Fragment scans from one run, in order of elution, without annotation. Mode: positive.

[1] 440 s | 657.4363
* 107.0478; 3
* 149.0585; 7
* 163.1110; 9
* 184.0754; 3
* 219.1722; 11
* 267.1226; 100
* 268.1275; 14
* 323.1858; 62
* 324.1884; 10
* 325.1926; 5
* 415.1739; 20
* 416.1808; 7
* 433.1878; 4
* 434.1842; 3
* 471.2415; 9
* 472.2348; 3
* 527.2971; 15
* 528.3015; 6

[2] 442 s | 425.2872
* 149.0114; 3
* 184.0722; 3
* 199.1479; 3
* 313.0925; 10
* 324.3291; 9
* 347.2664; 3
* 423.2777; 5
* 425.2879; 100

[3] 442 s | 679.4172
* 107.0839; 5
* 155.1061; 4
* 184.0735; 12
* 267.1217; 6
* 308.9838; 4
* 310.0591; 4
* 323.0809; 4
* 677.4776; 9
* 679.4125; 100

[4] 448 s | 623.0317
* 269.9380; 4
* 289.9420; 9
* 331.9528; 9
* 351.9587; 8
* 353.9570; 5
* 393.9705; 23
* 395.9643; 4
* 413.9767; 13
* 415.9717; 14
* 455.9868; 18
* 457.9843; 7
* 475.9925; 25
* 477.9891; 43
* 478.9858; 4
* 540.0065; 100
* 541.0073; 13
* 558.0163; 32
* 623.0319; 89

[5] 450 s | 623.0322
* 245.9356; 5
* 287.9491; 6
* 289.9419; 9
* 331.9541; 11
* 333.9475; 5
* 351.9597; 7
* 353.9519; 5
* 393.9710; 22
* 413.9780; 16
* 415.9716; 15
* 455.9869; 19
* 457.9831; 5
* 475.9942; 21
* 477.9896; 38
* 540.0060; 100
* 541.0093; 12
* 558.0173; 37
* 623.0326; 98

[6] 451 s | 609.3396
* 96.9260; 5
* 149.0230; 6
* 164.0264; 5
* 230.1719; 5
* 235.1670; 5
* 265.1740; 5
* 331.2008; 6
* 389.2497; 7
* 448.3047; 5
* 563.2998; 5
* 606.4441; 6
* 607.4029; 6
* 609.3353; 100

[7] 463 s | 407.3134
* 119.0849; 17
* 120.0847; 3
* 180.0790; 3
* 183.1178; 4
* 184.0712; 4
* 196.1118; 100
* 197.1164; 15
* 211.1357; 4
* 390.2224; 13
* 391.2272; 9

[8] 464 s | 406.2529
* 108.0757; 1
* 119.0844; 3
* 184.0661; 1
* 196.1120; 20
* 197.1166; 4
* 203.8829; 1
* 387.1370; 1
* 390.2197; 5
* 391.2216; 1
* 406.2517; 100

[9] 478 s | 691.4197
* 172.0885; 4
* 184.0719; 9
* 185.0691; 4
* 329.2466; 5
* 689.4394; 9
* 689.4879; 16
* 689.5516; 6
* 691.4164; 100

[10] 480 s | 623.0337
* 289.9424; 7
* 329.9600; 4
* 331.9536; 14
* 333.9505; 4
* 351.9604; 9
* 352.9433; 5
* 353.9554; 5
* 393.9722; 21
* 413.9763; 18
* 415.9726; 13
* 455.9870; 21
* 457.9844; 6
* 475.9942; 24
* 477.9892; 37
* 540.0067; 98
* 541.0106; 12
* 558.0184; 35
* 623.0328; 100

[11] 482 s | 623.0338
* 289.9420; 8
* 290.9306; 4
* 331.9546; 10
* 351.9604; 8
* 353.9570; 5
* 393.9719; 23
* 395.9668; 5
* 413.9764; 16
* 415.9730; 13
* 455.9862; 17
* 457.9843; 5
* 475.9938; 24
* 477.9905; 42
* 540.0068; 100
* 541.0092; 10
* 558.0179; 33
* 559.0198; 4
* 623.0322; 92

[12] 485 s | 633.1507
* 223.0631; 13
* 225.0432; 12
* 227.0393; 8
* 266.1366; 8
* 284.1519; 8
* 285.0123; 12
* 286.0184; 7
* 287.0085; 16
* 299.0599; 14
* 301.0606; 23
* 321.1078; 6
* 356.0689; 21
* 357.0685; 23
* 359.0255; 8
* 360.0301; 11
* 361.0284; 10
* 373.0969; 7
* 633.1523; 100

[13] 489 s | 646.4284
* 188.1450; 7
* 234.1483; 11
* 244.1333; 8
* 253.0597; 6
* 253.1432; 7
* 262.1452; 8
* 280.1540; 36
* 281.1535; 13
* 298.1638; 8
* 301.1398; 11
* 413.2625; 8
* 474.2911; 13
* 534.2996; 20
* 586.4040; 30
* 587.4130; 9
* 643.4569; 17
* 644.4584; 25
* 646.4327; 100

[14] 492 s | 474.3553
* 199.1723; 8
* 250.1012; 13
* 273.1383; 4
* 360.2112; 9
* 362.2299; 37
* 363.2396; 8
* 364.2408; 6
* 405.2492; 4
* 472.3388; 10
* 474.3572; 100

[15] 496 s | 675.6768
* 109.0989; 7
* 121.1031; 9
* 123.1138; 8
* 125.0937; 11
* 128.1101; 7
* 137.1329; 7
* 149.1346; 10
* 151.1509; 8
* 156.1408; 7
* 163.1431; 11
* 167.1416; 6
* 184.0730; 76
* 282.2716; 7
* 303.3021; 16
* 321.3124; 21
* 322.3158; 11
* 338.3423; 100
* 339.3493; 6

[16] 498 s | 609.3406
* 189.1275; 2
* 217.1233; 8
* 218.1271; 4
* 236.1390; 4
* 258.1503; 16
* 276.1592; 23
* 277.1638; 4
* 322.1633; 7
* 323.1654; 4
* 336.1825; 15
* 337.1869; 4
* 364.1853; 2
* 434.2905; 3
* 435.2895; 3
* 494.3098; 4
* 606.4453; 4
* 607.4354; 4
* 609.3420; 100

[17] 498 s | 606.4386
* 177.1255; 21
* 216.1415; 9
* 217.1238; 43
* 235.1323; 23
* 258.1486; 54
* 263.1737; 13
* 276.1603; 100
* 277.1630; 17
* 294.1769; 13
* 304.1550; 21
* 322.1654; 56
* 323.1687; 18
* 336.1779; 36
* 364.1698; 18
* 382.1760; 17
* 434.2923; 19
* 435.2873; 20
* 606.4384; 34

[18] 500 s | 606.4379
* 121.1005; 11
* 190.1257; 19
* 216.1385; 9
* 217.1223; 22
* 230.1547; 8
* 234.1496; 9
* 235.1324; 24
* 258.1486; 41
* 276.1607; 100
* 277.1635; 17
* 304.1530; 8
* 322.1643; 68
* 336.1803; 32
* 364.1757; 19
* 382.1884; 7
* 434.2938; 17
* 435.2927; 8
* 606.4382; 14

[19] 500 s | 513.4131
* 131.0838; 5
* 256.2624; 9
* 257.2679; 5
* 282.2894; 4
* 283.2623; 10
* 369.0362; 4
* 511.3021; 16
* 513.4118; 100

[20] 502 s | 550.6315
* 132.9843; 4
* 239.1214; 4
* 282.2798; 14
* 283.2657; 5
* 295.2688; 6
* 296.2562; 14
* 296.3245; 4
* 298.2613; 9
* 298.3505; 8
* 313.2964; 5
* 323.1542; 5
* 550.6284; 100

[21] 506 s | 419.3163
* 107.0887; 8
* 149.0249; 100
* 150.0295; 11
* 165.0879; 5
* 167.0373; 10
* 173.1399; 7
* 175.0013; 6
* 211.0447; 6
* 417.2328; 7
* 417.3310; 5

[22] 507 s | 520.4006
* 149.0954; 12
* 163.1127; 6
* 181.1235; 5
* 190.1253; 5
* 191.1062; 24
* 192.1070; 3
* 208.1323; 10
* 209.1142; 9
* 232.1340; 13
* 250.1440; 100
* 251.1491; 13
* 252.1498; 4
* 278.1396; 21
* 296.1499; 29
* 297.1533; 3
* 408.2758; 12
* 409.2781; 6
* 520.3981; 18

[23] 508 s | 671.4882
* 134.0992; 3
* 184.0711; 3
* 210.0740; 3
* 239.1008; 2
* 291.1932; 3
* 292.1966; 4
* 294.1324; 5
* 312.1352; 2
* 347.2170; 5
* 347.2592; 9
* 348.2614; 5
* 384.2497; 2
* 403.2844; 6
* 421.2457; 2
* 470.2009; 3
* 669.3954; 3
* 669.4907; 3
* 671.4854; 100

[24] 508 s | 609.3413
* 123.1155; 5
* 149.0546; 6
* 163.1524; 6
* 223.0606; 5
* 235.2034; 6
* 255.2259; 5
* 258.1589; 9
* 283.2545; 7
* 320.1897; 7
* 322.1627; 16
* 381.2484; 5
* 434.2892; 4
* 473.3407; 4
* 515.2515; 4
* 591.4684; 4
* 609.3400; 100

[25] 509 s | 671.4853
* 109.1010; 7
* 151.0714; 4
* 182.0762; 5
* 184.0728; 5
* 248.1205; 8
* 265.1320; 4
* 291.1879; 6
* 294.1349; 7
* 295.1352; 4
* 312.1428; 5
* 335.2186; 4
* 347.2160; 10
* 391.2823; 4
* 421.2610; 6
* 441.2946; 5
* 477.3216; 5
* 610.4824; 4
* 671.4833; 100

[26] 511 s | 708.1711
* 184.0742; 6
* 223.0658; 4
* 224.0655; 8
* 225.0669; 7
* 227.0467; 6
* 286.0102; 4
* 287.0080; 5
* 299.0577; 8
* 301.0570; 7
* 356.0665; 7
* 357.0681; 12
* 358.0619; 14
* 361.0293; 10
* 362.0271; 5
* 373.0951; 6
* 673.5029; 5
* 706.5134; 5
* 708.1693; 100

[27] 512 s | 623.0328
* 289.9437; 6
* 291.9404; 5
* 331.9550; 12
* 333.9486; 4
* 351.9607; 9
* 373.9645; 5
* 393.9702; 21
* 413.9770; 15
* 415.9732; 13
* 455.9877; 18
* 457.9821; 6
* 475.9943; 21
* 477.9887; 37
* 478.9893; 5
* 540.0063; 100
* 541.0098; 10
* 558.0182; 33
* 623.0316; 94

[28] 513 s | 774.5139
* 184.0730; 52
* 243.1359; 7
* 288.1570; 7
* 307.1452; 6
* 307.1818; 6
* 316.1521; 11
* 334.1614; 14
* 352.1773; 13
* 542.3493; 9
* 563.3656; 7
* 654.4589; 8
* 712.4719; 7
* 714.4919; 30
* 715.5001; 16
* 731.4958; 6
* 735.5154; 6
* 772.4877; 13
* 774.5121; 100

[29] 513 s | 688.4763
* 184.0730; 5
* 210.0770; 4
* 244.1301; 4
* 251.0913; 12
* 262.1459; 4
* 290.1402; 7
* 308.1449; 28
* 309.1522; 6
* 404.1971; 4
* 516.3264; 15
* 517.3297; 9
* 572.3895; 4
* 576.3571; 5
* 577.3520; 5
* 628.4590; 23
* 629.4578; 13
* 686.4510; 12
* 688.4755; 100

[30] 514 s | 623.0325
* 289.9435; 6
* 331.9544; 10
* 351.9613; 10
* 353.9553; 6
* 373.9620; 5
* 393.9703; 20
* 395.9668; 5
* 413.9784; 13
* 415.9706; 13
* 455.9879; 20
* 457.9825; 6
* 475.9930; 24
* 477.9900; 38
* 478.9901; 5
* 540.0060; 100
* 541.0089; 10
* 558.0170; 33
* 623.0328; 100

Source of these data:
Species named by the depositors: Chordata
Instrument: maXis
This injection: animal group: fish; extract: methanol (100%); health: no disease reported; method: C18 reverse phase, ESI positive, maXis Impact HD; material: feces (bile acid extract)
Dataset: TEST Bile Acids
Accession: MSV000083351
